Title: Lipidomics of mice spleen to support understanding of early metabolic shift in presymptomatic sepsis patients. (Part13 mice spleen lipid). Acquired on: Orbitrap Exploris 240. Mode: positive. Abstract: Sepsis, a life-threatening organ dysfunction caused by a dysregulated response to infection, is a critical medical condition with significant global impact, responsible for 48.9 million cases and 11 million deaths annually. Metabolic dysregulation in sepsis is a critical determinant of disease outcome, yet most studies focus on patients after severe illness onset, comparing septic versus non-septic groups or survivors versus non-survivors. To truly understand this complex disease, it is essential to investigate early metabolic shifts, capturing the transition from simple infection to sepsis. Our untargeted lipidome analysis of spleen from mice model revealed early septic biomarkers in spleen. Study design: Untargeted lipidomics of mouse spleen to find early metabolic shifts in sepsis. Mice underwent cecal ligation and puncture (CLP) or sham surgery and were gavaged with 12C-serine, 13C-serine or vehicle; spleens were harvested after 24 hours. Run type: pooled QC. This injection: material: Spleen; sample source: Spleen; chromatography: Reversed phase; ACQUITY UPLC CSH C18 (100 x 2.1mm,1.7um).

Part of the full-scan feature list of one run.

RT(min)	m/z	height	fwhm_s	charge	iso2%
5.44	519.138	6.3e5	8	-	-
5.44	656.220	6.0e5	6	-	-
5.44	721.254	5.6e5	5	-	-
5.44	373.081	5.4e5	6	-	-
5.45	940.229	5.5e6	6	1	67
5.45	804.265	4.8e6	4	-	-
5.45	806.264	2.5e6	12	-	-
5.45	693.169	1.8e6	6	1	-
5.45	697.254	1.7e6	6	-	-
5.45	684.255	1.6e6	5	1	48
5.45	578.127	1.5e6	5	-	-
5.45	704.523	1.3e6	14	1	-
5.45	696.256	9.4e5	3	-	-
5.45	308.026	8.3e5	4	-	-
5.45	676.197	7.8e5	6	-	-
5.45	808.262	7.1e5	6	-	-
5.45	429.089	6.1e5	8	-	-
5.45	655.220	6.1e5	7	-	-
5.45	359.029	5.9e5	6	-	-
5.45	715.250	5.0e5	6	-	-
5.46	832.294	2.8e6	6	1	50
5.46	691.172	2.8e6	6	-	-
5.46	744.260	1.4e6	46	-	-
5.46	818.283	1.3e6	8	-	-
5.46	711.268	8.8e5	6	-	-
5.46	285.010	7.3e5	6	-	-
5.46	729.303	6.0e5	7	-	-
5.47	797.162	1.1e6	18	1	-
5.47	675.199	8.4e5	6	-	-
5.47	597.224	4.4e5	14	-	-
5.48	1000.267	1.3e6	6	1	105
5.48	745.261	1.1e6	37	1	-
5.51	837.621	5.3e5	5	-	-
5.51	728.522	5.0e5	5	-	-
5.55	1028.226	1.0e6	7	1	73
5.55	1001.195	9.2e5	5	1	43
5.55	1000.195	8.2e5	5	-	-
5.55	599.503	5.0e5	5	1	-
5.56	972.164	1.9e6	7	1	81
5.56	727.143	1.0e6	5	1	53
5.56	788.196	9.3e5	5	1	-
5.56	835.295	8.4e5	18	1	17
5.56	834.528	7.1e5	8	1	17
5.56	781.187	7.0e5	12	1	59
5.56	859.533	6.8e5	6	1	21
5.56	881.515	5.4e5	5	1	-
5.57	804.227	6.4e6	5	1	57
5.57	767.135	5.6e6	6	1	61
5.57	783.110	5.2e6	5	1	70
5.57	745.154	3.6e6	5	-	-
5.57	741.195	3.2e6	6	1	57
5.57	746.154	3.1e6	5	-	-
5.57	754.538	3.0e6	7	1	13
5.57	876.560	2.7e6	6	1	15
5.57	747.152	2.4e6	5	1	26
5.57	517.903	1.9e6	5	2	-
5.57	1034.798	5.0e5	5	1	-
5.59	896.167	5.2e5	10	1	93
5.65	926.252	2.5e6	7	1	78
5.66	788.269	4.2e6	6	1	50
5.66	759.204	7.3e5	6	1	51
5.68	933.127	2.7e6	7	1	76
5.68	917.151	2.0e6	6	-	-
5.69	954.243	3.5e6	7	1	76
5.69	877.160	2.1e6	6	1	74
5.69	918.149	1.9e6	6	1	50
5.69	672.165	8.8e5	15	1	-
5.70	640.232	1.0e6	5	1	33
5.70	939.212	9.0e5	4	-	-
5.70	938.212	8.4e5	4	-	-
5.70	1000.267	8.4e5	7	1	86
5.71	907.531	4.5e5	7	-	-
5.72	698.500	5.3e5	6	1	-
5.73	902.575	2.5e6	7	1	21
5.75	754.563	7.4e5	5	-	-
5.75	852.554	5.1e5	8	-	-
5.76	784.513	2.5e6	7	1	22
5.76	728.231	1.2e6	6	-	-
5.76	819.283	8.8e5	13	1	-
5.76	766.177	6.1e5	5	-	-
5.76	885.549	5.1e5	7	-	-
5.76	819.241	4.4e5	6	-	-
5.77	202.078	4.6e6	6	1	-
5.77	669.156	1.7e6	9	-	-
5.77	688.120	1.4e6	4	-	-
5.77	822.147	1.2e6	6	1	51
5.77	812.523	1.1e6	6	1	-
5.77	729.230	1.0e6	6	1	-
5.77	712.199	9.4e5	3	-	-
5.77	700.197	7.4e5	10	-	-
5.77	713.198	7.1e5	3	-	-
5.77	850.175	6.0e5	4	-	-
5.77	1002.196	5.8e5	6	-	-
5.77	862.216	5.1e5	4	1	-
5.78	878.251	1.6e6	6	1	72
5.78	299.062	1.1e6	6	1	-
5.78	203.086	9.1e5	6	-	-
5.78	842.152	7.3e5	5	1	50
5.78	762.507	7.0e5	6	1	-
5.78	987.216	4.7e5	6	1	87
5.78	986.216	4.6e5	8	-	-
5.79	801.161	2.8e6	5	-	-
5.79	802.164	2.4e6	5	1	40
5.79	687.120	1.7e6	6	-	-
5.79	857.129	1.6e6	5	1	67
5.79	670.157	1.3e6	8	-	-
5.79	671.156	1.3e6	8	-	-
5.80	730.538	6.0e6	8	1	13
5.80	841.153	7.2e5	5	-	-
5.80	707.112	5.8e5	9	-	-
5.82	708.112	4.8e5	8	-	-
5.82	701.197	4.2e5	8	-	-
5.83	804.552	5.1e5	11	-	-
5.84	877.159	1.8e6	6	1	69
5.84	910.219	1.4e6	11	1	-
5.85	954.244	4.9e6	7	1	73
5.85	933.127	3.4e6	7	1	84
5.85	917.150	2.4e6	6	-	-
5.85	918.148	2.3e6	6	1	56
5.85	791.266	6.7e5	7	1	-
5.87	224.128	1.0e6	76	-	-
5.87	850.251	7.3e5	7	1	79
5.88	788.269	2.1e6	7	1	64
5.89	668.263	1.5e6	6	-	-
5.89	669.263	1.1e6	6	-	-
5.90	445.120	4.4e6	6	1	25
5.90	647.144	1.9e6	5	1	43
5.90	519.139	1.0e6	6	1	30
5.91	355.070	2.4e6	6	1	23
5.91	804.265	2.1e6	6	-	-
5.91	805.265	1.8e6	5	1	48
5.91	689.560	1.8e6	7	1	-
5.91	741.195	1.6e6	7	-	-
5.91	640.232	8.6e5	6	-	-
5.91	627.161	7.9e5	5	-	-
5.91	781.187	7.5e5	6	1	49
5.91	429.089	6.4e5	6	1	-
5.91	225.043	4.5e5	13	-	-
5.91	653.230	4.2e5	5	-	-
5.92	832.294	2.1e6	5	1	64
5.92	810.528	1.1e6	9	1	-
5.92	743.194	8.4e5	7	-	-
5.92	797.163	7.8e5	6	1	65
5.92	517.902	5.6e5	6	2	-
5.93	878.574	5.2e5	7	1	-
5.96	792.553	4.6e5	7	1	-
5.99	818.242	2.5e6	7	1	63
5.99	745.154	2.3e6	5	1	61
5.99	927.251	1.2e6	8	1	-
5.99	760.512	9.6e5	7	1	15
6.00	804.226	3.3e6	5	1	55
6.00	783.110	3.2e6	7	1	64
6.00	767.135	1.7e6	5	1	57
6.01	670.242	6.0e6	7	1	42
6.01	577.127	1.3e6	5	1	37
6.02	698.274	9.6e5	7	1	41
6.04	1000.268	7.3e5	7	1	93
6.05	972.164	2.1e6	7	1	79
6.06	1028.226	1.1e6	7	1	82
6.07	1000.195	8.1e5	6	1	73
6.07	1031.226	5.8e5	5	-	-
6.08	723.143	2.6e6	4	1	58
6.08	730.245	1.9e6	3	1	53
6.08	746.261	7.2e5	16	1	-
6.09	669.155	9.6e5	3	-	-
6.09	563.074	8.5e5	3	-	-
6.09	564.075	5.2e5	3	-	-
6.11	744.260	1.8e6	17	-	-
6.12	828.552	1.4e6	3	-	-
6.12	579.104	7.9e5	4	-	-
6.13	788.522	3.5e6	6	-	-
6.14	415.037	2.2e6	7	-	-
6.15	912.309	2.7e6	8	-	-
6.15	341.018	2.3e6	9	-	-
6.16	446.120	3.8e6	7	-	-
6.16	866.265	3.0e6	9	1	-
6.16	227.022	2.6e6	8	-	-
6.16	212.809	2.2e6	8	-	-
6.17	285.009	6.2e6	8	-	-
6.17	864.266	5.8e6	10	-	-
6.17	852.388	5.7e6	8	-	-
6.17	225.043	5.0e6	7	-	-
6.17	901.261	3.6e6	8	1	49
6.17	836.230	3.0e6	5	-	-
6.17	876.264	2.5e6	7	-	-
6.17	213.315	2.1e6	7	-	-
6.17	283.030	1.8e6	8	-	-
6.17	266.999	1.7e6	8	-	-
6.17	227.450	1.5e6	9	-	-
6.17	212.937	1.5e6	8	-	-
6.18	852.110	6.3e6	7	1	-
6.18	429.089	5.4e6	8	1	-
6.18	212.566	5.4e6	8	-	-
6.18	213.065	3.6e6	7	-	-
6.18	223.064	3.6e6	7	-	-
6.18	212.816	3.5e6	8	-	-
6.18	835.230	3.5e6	7	-	-
6.18	281.051	3.3e6	6	-	-
6.18	248.059	2.2e6	5	-	-
6.18	344.976	1.6e6	5	-	-
